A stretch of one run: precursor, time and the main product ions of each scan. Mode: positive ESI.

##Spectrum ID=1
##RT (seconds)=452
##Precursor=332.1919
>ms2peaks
70.066  78
80.047  118
97.026  118
97.035  118
106.026  78
115.082  78
123.055  647
136.066  999

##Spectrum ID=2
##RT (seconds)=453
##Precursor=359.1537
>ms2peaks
70.064  999
136.059  500
199.103  749
212.046  250
227.052  250
227.071  250
227.118  250
244.090  250
247.098  250
267.119  250

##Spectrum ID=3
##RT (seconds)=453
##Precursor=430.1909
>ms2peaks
70.063  749
133.055  500
136.069  500
141.094  250
167.050  250
169.094  749
169.105  500
184.065  250
201.072  250
201.088  500
226.125  999
227.050  250
244.083  500
298.139  500

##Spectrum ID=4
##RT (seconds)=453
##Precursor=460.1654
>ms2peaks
85.024  68
112.043  68
119.075  68
119.090  68
135.076  68
136.056  999
159.090  68
180.081  68
298.055  137
298.108  342
345.147  68
362.138  68
409.713  137
460.160  205

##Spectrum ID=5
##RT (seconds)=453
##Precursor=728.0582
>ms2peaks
112.046  406
324.062  999
324.085  271
426.989  135

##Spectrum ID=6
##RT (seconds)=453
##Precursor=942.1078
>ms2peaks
136.056  154
307.029  25
330.034  25
330.052  121
421.054  17
501.039  17
556.124  17
613.040  41
613.072  55
789.046  41
789.066  98
924.067  25
924.092  33
942.108  999

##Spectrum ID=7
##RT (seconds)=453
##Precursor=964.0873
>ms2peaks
635.025  91
635.039  91
635.074  91
635.135  181
807.044  91
828.968  91
829.029  362
829.089  91
942.073  272
942.099  272
942.147  181
964.098  999

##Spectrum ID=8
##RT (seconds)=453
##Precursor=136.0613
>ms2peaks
92.027  250
109.057  250
119.023  250
119.037  999
136.059  749

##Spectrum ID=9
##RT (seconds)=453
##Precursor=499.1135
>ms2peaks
97.026  999
113.026  200
177.030  400
177.041  400
192.028  799
194.033  200
194.049  400
231.040  599
235.010  400
267.045  400
298.040  400
370.067  799
370.094  599
424.076  799

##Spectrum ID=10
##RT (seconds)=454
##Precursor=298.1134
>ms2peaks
74.026  40
84.044  40
85.035  54
92.016  40
112.040  40
113.031  40
122.025  113
130.052  94
131.045  230
136.062  999
177.033  184

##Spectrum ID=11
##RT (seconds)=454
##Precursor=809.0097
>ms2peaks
97.028  465
227.060  57
274.970  113
292.982  157
307.030  232
404.999  999
484.984  296
501.030  46
809.006  257

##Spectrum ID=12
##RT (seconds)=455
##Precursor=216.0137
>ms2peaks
123.052  999
136.043  999

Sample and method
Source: Homo sapiens
MS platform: ABI Sciex 6600 TripleTOF
Run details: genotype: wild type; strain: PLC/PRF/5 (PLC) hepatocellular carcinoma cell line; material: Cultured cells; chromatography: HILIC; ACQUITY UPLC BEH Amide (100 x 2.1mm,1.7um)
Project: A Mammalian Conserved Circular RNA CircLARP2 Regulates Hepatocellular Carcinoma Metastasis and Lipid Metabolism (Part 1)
